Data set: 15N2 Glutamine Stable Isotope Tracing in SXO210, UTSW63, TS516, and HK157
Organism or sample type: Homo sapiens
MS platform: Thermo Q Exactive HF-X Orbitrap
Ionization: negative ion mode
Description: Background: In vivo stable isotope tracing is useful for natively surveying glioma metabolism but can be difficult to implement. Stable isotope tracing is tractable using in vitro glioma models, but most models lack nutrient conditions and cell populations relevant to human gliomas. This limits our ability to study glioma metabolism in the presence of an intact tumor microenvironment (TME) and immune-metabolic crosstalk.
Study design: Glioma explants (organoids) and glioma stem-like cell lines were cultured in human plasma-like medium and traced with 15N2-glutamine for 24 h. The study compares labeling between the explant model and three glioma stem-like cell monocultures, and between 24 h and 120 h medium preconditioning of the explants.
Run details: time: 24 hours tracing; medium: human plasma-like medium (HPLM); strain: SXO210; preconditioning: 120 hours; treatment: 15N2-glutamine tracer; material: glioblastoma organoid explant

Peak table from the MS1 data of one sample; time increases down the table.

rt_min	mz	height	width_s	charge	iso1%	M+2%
13.58	297.153	8.6e4	45	-	-	-
13.58	123.009	8.0e4	23	-	-	-
13.58	174.947	7.6e4	21	-	-	-
13.58	224.165	7.3e4	83	-	-	-
13.58	269.248	5.1e4	108	-	-	-
13.59	339.200	1.4e5	105	-	-	-
13.59	167.058	4.9e4	47	-	-	-
13.59	286.916	4.6e4	18	-	-	-
13.61	121.005	3.4e5	6	-	-	-
13.61	119.011	1.7e5	7	-	-	-
13.61	123.036	8.0e4	28	-	-	-
13.61	185.082	7.3e4	82	-	-	-
13.61	218.986	6.7e4	72	-	-	-
13.63	157.123	3.0e5	89	-	-	-
13.63	165.002	2.3e5	18	-	-	-
13.63	119.032	8.8e4	51	-	-	-
13.63	242.176	7.1e4	97	-	-	-
13.63	121.022	6.5e4	38	-	-	-
13.63	154.966	6.1e4	22	-	-	-
13.63	146.046	5.9e4	9	-	-	-
13.63	80.917	5.6e4	10	-	-	-
13.65	165.031	2.3e5	28	-	-	-
13.65	210.931	1.9e5	111	-	-	-
13.65	84.991	6.5e4	37	-	-	-
13.65	84.009	5.9e4	68	-	-	-
13.65	161.045	5.7e4	39	-	-	-
13.67	165.007	2.4e5	14	-	-	-
13.67	171.102	2.1e5	89	-	-	-
13.67	388.892	1.8e5	82	1	27	-
13.67	165.037	1.7e5	9	-	-	-
13.67	125.899	1.2e5	29	-	-	-
13.67	123.034	1.1e5	29	-	-	-
13.67	121.039	1.0e5	9	-	-	-
13.67	118.009	6.1e4	38	-	-	-
13.67	318.921	5.5e4	32	-	-	-
13.69	94.993	6.3e5	8	-	-	-
13.69	194.910	9.4e4	8	-	-	-
13.69	251.947	6.7e4	73	-	-	-
13.69	323.038	5.1e4	39	-	-	-
13.69	252.944	4.9e4	15	-	-	-
13.69	294.955	4.7e4	12	-	-	-
13.71	165.015	9.7e5	12	1	11	-
13.71	99.007	8.6e5	5	-	-	-
13.71	126.017	3.8e5	111	-	-	-
13.71	310.902	9.1e4	51	-	-	-
13.71	258.975	5.0e4	38	-	-	-
13.73	271.105	7.8e4	24	-	-	-
13.73	302.947	7.3e4	89	-	-	-
13.73	300.492	6.4e4	22	-	-	-
13.73	173.082	6.2e4	20	-	-	-
13.73	149.944	4.7e4	77	-	-	-
13.73	335.902	4.7e4	45	-	-	-
13.75	164.981	8.7e5	7	-	-	-
13.75	165.002	1.9e5	13	-	-	-
13.75	121.026	1.7e5	6	-	-	-
13.75	119.031	7.6e4	6	-	-	-
13.75	126.019	7.4e4	57	-	-	-
13.75	96.971	4.8e4	18	-	-	-
13.77	165.028	1.6e5	20	-	-	-
13.77	340.924	1.2e5	112	-	-	-
13.77	276.847	6.6e4	14	-	-	-
13.77	261.073	5.6e4	40	-	-	-
13.79	238.892	9.9e5	13	-	-	-
13.79	93.034	5.2e5	109	-	-	-
13.79	165.033	1.7e5	12	-	-	-
13.79	260.873	1.3e5	12	-	-	-
13.79	99.009	9.0e4	8	-	-	-
13.79	139.938	6.7e4	50	-	-	-
13.79	234.872	4.9e4	12	-	-	-
13.81	165.058	9.3e5	5	-	-	-
13.81	281.248	6.1e4	29	-	-	-
13.81	179.056	5.4e4	20	-	-	-
13.81	119.038	4.6e4	12	-	-	-
13.83	121.004	2.8e5	7	-	-	-
13.83	76.970	2.1e5	93	-	-	-
13.83	392.917	5.8e4	13	-	-	-
13.83	80.917	4.9e4	5	-	-	-
13.84	313.053	5.7e4	32	-	-	-
13.84	180.088	4.9e4	30	-	-	-
13.86	121.054	3.7e5	13	-	-	-
13.86	225.004	2.3e5	9	-	-	-
13.86	121.040	8.0e4	6	-	-	-
13.86	334.969	7.7e4	16	-	-	-
13.86	78.919	7.0e4	25	-	-	-
13.88	178.972	9.4e4	7	-	-	-
13.88	157.006	8.1e4	37	-	-	-
13.88	115.004	7.2e4	30	-	-	-
13.88	280.957	6.1e4	18	-	-	-
13.90	165.024	5.5e5	7	1	9	-
13.90	87.045	4.9e5	99	-	-	-
13.90	96.960	1.6e5	30	-	-	-
13.90	155.947	7.1e4	38	-	-	-
13.90	312.172	6.3e4	34	-	-	-
13.90	292.946	5.9e4	17	-	-	-
13.90	215.980	5.7e4	38	-	-	-
13.90	556.869	5.0e4	49	-	-	-
13.92	158.970	2.1e5	111	-	-	-
13.92	246.981	1.3e5	27	-	-	-
13.92	118.993	1.1e5	62	-	-	-
13.92	220.887	6.7e4	55	-	-	-
13.92	328.984	6.5e4	24	-	-	-
13.92	237.091	4.6e4	24	-	-	-
13.94	88.040	1.7e5	112	-	-	-
13.94	142.020	1.5e5	89	-	-	-
13.94	102.064	1.2e5	53	-	-	-
13.94	99.009	1.0e5	6	-	-	-
13.94	356.898	7.3e4	8	-	-	-
13.94	127.897	7.0e4	38	-	-	-
13.94	146.046	5.1e4	10	-	-	-
13.94	129.039	4.6e4	13	-	-	-
13.96	165.026	2.5e5	10	-	-	-
13.96	196.904	8.6e4	14	-	-	-
13.96	119.032	7.3e4	8	-	-	-
13.96	572.843	7.2e4	38	-	-	-
13.96	234.872	5.6e4	20	-	-	-
13.96	234.921	5.3e4	10	-	-	-
13.98	262.955	1.4e5	69	-	-	-
13.98	207.051	4.8e4	13	-	-	-
14.00	165.006	1.7e5	13	-	-	-
14.00	106.041	1.4e5	8	-	-	-
14.00	131.035	1.2e5	44	-	-	-
14.00	130.087	5.6e4	42	-	-	-
14.00	215.067	5.2e4	42	-	-	-
14.02	165.057	6.1e5	5	-	-	-
14.02	165.027	2.5e5	8	-	-	-
14.02	165.030	2.1e5	12	-	-	-
14.02	222.028	1.6e5	67	-	-	-
14.02	225.211	1.4e5	21	-	-	-
14.02	140.986	7.0e4	43	-	-	-
14.02	113.061	5.1e4	45	-	-	-
14.04	338.984	1.3e5	28	-	-	-
14.04	239.059	1.1e5	95	-	-	-
14.04	326.187	6.6e4	30	-	-	-
14.04	154.966	6.3e4	38	-	-	-
14.04	252.944	6.0e4	30	-	-	-
14.04	456.857	5.1e4	10	-	-	-
14.04	255.238	4.6e4	43	-	-	-
14.06	328.925	7.7e5	82	-	-	-
14.06	166.054	5.6e5	65	-	-	-
14.06	165.036	2.6e5	7	-	-	-
14.06	105.019	1.3e5	17	-	-	-
14.06	199.134	6.6e4	28	-	-	-
14.06	410.928	6.6e4	67	-	-	-
14.06	71.014	5.7e4	35	-	-	-
14.06	288.909	5.7e4	21	-	-	-
14.06	233.978	4.8e4	28	-	-	-
14.06	209.934	4.6e4	30	-	-	-
14.08	470.895	9.2e4	10	-	-	-
14.08	269.004	7.9e4	20	-	-	-
14.08	236.918	6.6e4	42	-	-	-
14.08	220.887	5.8e4	29	-	-	-
14.08	408.891	5.3e4	95	-	-	-
14.10	172.970	5.9e5	72	-	-	-
14.10	238.994	1.1e5	33	-	-	-
14.10	274.948	8.6e4	62	-	-	-
14.10	194.910	8.5e4	22	-	-	-
14.10	114.056	7.6e4	28	-	-	-
14.10	300.883	4.8e4	25	-	-	-
14.10	174.040	4.7e4	28	-	-	-
14.10	80.012	4.6e4	36	-	-	-
14.11	125.900	1.7e5	89	-	-	-
14.11	112.985	1.5e5	25	-	-	-
14.11	114.980	1.4e5	72	-	-	-
14.11	165.043	1.1e5	13	-	-	-
14.11	227.201	1.1e5	16	-	-	-
14.11	116.072	7.7e4	8	-	-	-
14.11	168.989	6.1e4	50	-	-	-
14.11	269.212	5.5e4	43	-	-	-
14.11	282.207	4.7e4	30	-	-	-
14.11	200.986	4.6e4	21	-	-	-
14.13	96.970	8.8e5	6	-	-	-
14.13	164.978	3.3e5	3	-	-	-
14.13	165.025	2.6e5	28	-	-	-
14.13	102.020	2.1e5	47	-	-	-
14.13	136.991	1.2e5	58	-	-	-
14.13	131.071	7.0e4	12	-	-	-
14.13	352.105	5.0e4	9	-	-	-
14.13	202.975	4.7e4	8	-	-	-
14.15	165.031	2.2e5	23	-	-	-
14.15	225.213	1.7e5	7	-	-	-
14.15	143.108	1.2e5	23	-	-	-
14.17	156.001	2.5e5	111	-	-	-
14.17	165.007	2.2e5	9	-	-	-
14.17	83.025	1.2e5	8	-	-	-
14.17	160.949	9.4e4	47	-	-	-
14.17	291.083	6.0e4	15	-	-	-
14.17	237.091	4.9e4	13	-	-	-
14.17	164.462	4.8e4	23	-	-	-
14.19	154.960	3.1e5	81	-	-	-
14.19	180.017	1.5e5	44	-	-	-
14.19	329.924	1.4e5	72	-	-	-
14.19	356.898	5.8e4	28	-	-	-
14.19	354.921	5.4e4	7	-	-	-
14.21	165.057	7.7e5	6	-	-	-
14.21	144.975	1.4e5	76	-	-	-
14.21	434.928	7.0e4	51	-	-	-
14.21	78.919	6.3e4	22	-	-	-
14.21	137.035	6.2e4	24	-	-	-
14.23	78.959	2.9e5	52	-	-	-
14.23	122.022	1.4e5	126	-	-	-
14.23	330.921	1.0e5	31	-	-	-
14.23	139.007	9.6e4	23	-	-	-
14.23	309.171	8.9e4	22	-	-	-
14.23	302.890	4.7e4	25	-	-	-
14.23	300.492	4.6e4	21	-	-	-
14.25	250.947	5.3e5	89	-	-	-
14.25	117.929	1.8e5	22	-	-	-
14.25	96.977	7.7e4	44	-	-	-
14.25	127.001	6.9e4	65	-	-	-
14.25	139.975	5.5e4	22	-	-	-
14.25	242.985	5.1e4	17	-	-	-
14.27	292.958	2.9e5	82	-	-	-
14.27	353.028	1.1e5	73	-	-	-
14.27	166.062	1.1e5	28	-	-	-
14.27	90.971	1.0e5	36	-	-	-
14.27	238.108	7.7e4	22	-	-	-
14.27	155.038	5.9e4	30	-	-	-
14.27	204.913	5.0e4	16	-	-	-
14.29	94.993	8.2e5	33	-	-	-
14.29	214.981	6.9e5	87	-	-	-
14.29	121.054	3.4e5	28	-	-	-
14.29	225.214	1.8e5	8	-	-	-
14.29	201.025	1.6e5	95	-	-	-
14.29	95.025	1.1e5	82	-	-	-
14.29	351.012	8.5e4	8	-	-	-
14.29	157.994	8.2e4	72	-	-	-
14.29	490.840	6.2e4	49	-	-	-
14.29	140.035	5.9e4	28	-	-	-
14.29	123.020	5.5e4	5	-	-	-
14.31	284.267	1.9e5	82	-	-	-
14.31	196.904	8.8e4	8	-	-	-
14.31	194.910	8.7e4	10	-	-	-
14.31	121.036	7.1e4	21	-	-	-
14.31	196.983	7.0e4	23	-	-	-
14.31	293.958	5.2e4	17	-	-	-
14.31	143.021	4.9e4	9	-	-	-
14.33	156.998	1.9e5	58	-	-	-
14.33	168.989	6.5e4	18	-	-	-
14.33	526.848	5.0e4	18	-	-	-
14.33	162.020	4.9e4	13	-	-	-
14.33	181.018	4.7e4	21	-	-	-
14.33	123.056	4.6e4	10	-	-	-
14.35	126.031	8.6e4	51	-	-	-
14.35	312.172	5.7e4	22	-	-	-
14.36	165.015	8.1e5	13	-	-	-
14.36	165.002	1.9e5	14	-	-	-
14.36	158.989	1.2e5	72	-	-	-
14.36	147.946	1.1e5	55	-	-	-
14.36	99.009	9.5e4	14	-	-	-
14.38	94.993	7.8e5	10	-	-	-
14.38	72.993	1.2e5	61	-	-	-
14.38	352.925	9.3e4	45	-	-	-
14.38	169.098	8.2e4	75	-	-	-
14.38	154.966	5.6e4	14	-	-	-
14.40	165.023	8.1e5	42	-	-	-
14.40	121.032	2.1e5	6	-	-	-
14.40	124.004	5.3e4	12	-	-	-
14.40	161.045	5.0e4	9	-	-	-
14.40	114.056	4.8e4	8	-	-	-
14.42	99.006	1.0e6	8	-	-	-
14.42	165.022	8.7e5	16	-	-	-
14.42	119.031	7.9e4	15	-	-	-
14.42	111.009	7.5e4	12	-	-	-
14.42	85.029	6.8e4	37	-	-	-
14.42	257.991	4.8e4	7	-	-	-
14.42	80.917	4.6e4	32	-	-	-
14.44	119.059	1.4e5	28	-	-	-
14.44	129.019	1.1e5	108	-	-	-
14.44	83.025	1.1e5	5	-	-	-
14.44	117.056	1.1e5	21	-	-	-
14.44	184.938	6.4e4	18	-	-	-
14.44	123.020	4.9e4	7	-	-	-
14.44	214.926	4.8e4	7	-	-	-
14.44	87.047	4.7e4	10	-	-	-
14.46	406.902	9.8e5	81	1	26	17
14.46	165.003	1.6e5	10	-	-	-
14.46	299.002	1.4e5	20	-	-	-
14.46	310.914	1.2e5	24	-	-	-
14.46	306.076	9.7e4	12	-	-	-
14.46	165.040	8.3e4	20	-	-	-
14.46	127.001	6.7e4	9	-	-	-
14.46	242.966	5.7e4	8	-	-	-
14.46	118.009	5.3e4	39	-	-	-
14.48	263.035	1.5e5	54	-	-	-
14.48	225.214	1.3e5	6	-	-	-
14.48	232.937	1.3e5	90	-	-	-
14.48	340.840	1.1e5	7	-	-	-
14.48	178.973	8.9e4	9	-	-	-
14.48	330.034	7.2e4	7	-	-	-
14.48	196.065	7.1e4	43	-	-	-
14.48	121.040	6.6e4	9	-	-	-
14.48	334.969	6.1e4	23	-	-	-
14.48	109.942	6.1e4	10	-	-	-
14.48	323.037	6.0e4	7	-	-	-
14.48	112.040	5.6e4	9	-	-	-
14.48	392.917	5.5e4	30	-	-	-
14.48	356.814	5.5e4	7	-	-	-
14.48	71.014	4.6e4	13	-	-	-
14.50	318.858	8.4e5	7	-	-	-
14.50	398.824	1.5e5	5	-	-	-
14.50	122.035	9.7e4	9	-	-	-
14.50	119.038	5.0e4	6	-	-	-
14.50	550.861	4.9e4	13	-	-	-
